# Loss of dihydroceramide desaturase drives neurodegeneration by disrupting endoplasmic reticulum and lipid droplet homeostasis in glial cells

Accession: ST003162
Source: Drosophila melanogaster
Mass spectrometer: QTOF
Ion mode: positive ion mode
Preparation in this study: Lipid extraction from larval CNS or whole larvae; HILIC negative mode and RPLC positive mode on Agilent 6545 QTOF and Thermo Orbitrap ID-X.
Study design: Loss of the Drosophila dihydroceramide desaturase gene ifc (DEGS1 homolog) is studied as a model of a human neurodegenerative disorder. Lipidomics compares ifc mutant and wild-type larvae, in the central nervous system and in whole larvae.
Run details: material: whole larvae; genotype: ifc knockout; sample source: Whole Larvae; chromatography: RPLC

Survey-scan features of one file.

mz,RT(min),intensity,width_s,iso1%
897.731,23.56,2.6e3,6,75
918.843,23.56,2.3e3,7,59
917.827,23.56,1.9e3,6,-
986.910,23.57,5.4e3,6,77
907.772,23.58,5.4e3,6,73
972.894,23.58,3.9e3,6,65
929.829,23.58,2.0e3,6,59
923.745,23.58,1.7e3,8,80
959.881,23.58,1.4e3,7,-
502.321,23.61,1.4e3,34,-
570.458,23.65,1.6e3,189,-
864.801,23.67,4.6e3,10,74
838.785,23.68,7.8e3,8,63
843.740,23.68,1.7e3,10,73
890.816,23.69,2.0e3,11,-
123.089,23.76,1.7e3,8,-
883.772,23.82,3.6e3,5,51
857.755,23.82,3.2e3,6,63
936.894,23.83,6.2e3,6,70
962.911,23.83,6.0e3,5,67
922.879,23.83,4.8e3,7,54
909.788,23.83,2.3e3,5,-
948.895,23.84,4.0e3,6,69
988.925,23.85,3.8e3,6,62
974.910,23.85,2.2e3,6,76
910.792,23.86,1.5e3,7,-
931.848,23.87,1.8e3,6,-
123.086,23.88,1.8e3,6,-
388.263,23.89,1.4e3,29,-
276.196,23.92,1.5e3,168,-
867.820,23.94,1.7e3,12,45
290.269,23.97,1.4e3,95,-
123.080,24.06,1.7e3,5,-
885.787,24.07,2.9e3,5,65
964.926,24.08,5.2e3,5,74
906.848,24.08,4.8e3,7,85
950.910,24.08,3.5e3,6,75
990.942,24.08,1.7e3,6,72
932.863,24.08,1.6e3,14,88
432.286,24.16,1.5e3,65,-
624.636,24.19,1.5e3,136,-
767.583,24.19,1.4e3,20,-
894.848,24.21,2.8e3,8,66
123.087,24.21,2.1e3,21,-
123.086,24.26,2.2e3,3,-
395.257,24.26,1.5e3,169,-
914.822,24.29,1.6e3,5,-
978.941,24.30,3.5e3,6,68
992.957,24.31,5.0e3,6,79
935.880,24.31,1.9e3,9,-
913.819,24.31,2.7e3,5,-
934.879,24.36,2.0e3,8,-
109.075,24.36,1.9e3,72,-
960.894,24.36,1.6e3,12,-
834.826,24.38,1.5e3,5,74
123.086,24.39,2.0e3,17,-
97.064,24.39,1.4e3,8,-
922.879,24.40,3.2e3,7,60
586.504,24.40,1.5e3,144,-
369.352,24.41,2.2e3,13,-
468.389,24.41,1.6e3,68,-
74.096,24.41,1.5e3,41,-
937.898,24.50,2.6e3,7,33
92.012,24.50,1.5e3,74,-
936.895,24.52,3.7e3,7,-
274.156,24.52,1.5e3,20,-
962.909,24.53,1.4e3,7,79
540.535,24.54,1.5e3,111,-
862.858,24.58,2.3e3,5,73
59.060,24.58,2.0e3,62,-
951.913,24.60,1.6e3,8,-
950.910,24.62,2.2e3,10,-
123.088,24.63,2.6e3,10,-
502.320,24.68,2.1e3,139,-
964.925,24.70,2.3e3,8,58
388.263,24.73,1.9e3,54,-
502.411,24.78,1.6e3,171,-
890.889,24.80,4.1e3,6,71
123.090,24.80,2.3e3,4,-
402.285,24.84,1.5e3,116,-
122.055,24.87,1.6e3,207,-
123.088,24.90,2.1e3,8,-
388.264,24.90,1.6e3,19,-
992.957,24.93,1.4e3,5,-
74.096,24.95,1.6e3,42,-
84.960,24.98,1.6e3,43,-
123.088,25.00,2.3e3,12,-
517.428,25.01,1.5e3,88,-
504.351,25.04,1.5e3,12,-
93.037,25.07,1.4e3,45,-
138.128,25.10,1.5e3,86,-
493.408,25.12,1.4e3,189,-
540.447,25.13,1.6e3,172,-
92.012,25.18,1.5e3,22,-
432.288,25.19,1.5e3,17,-
258.279,25.23,1.5e3,114,-
144.175,25.34,1.4e3,15,-
123.088,25.46,2.6e3,20,-
138.128,25.51,1.5e3,18,-
282.279,25.57,1.4e3,99,-
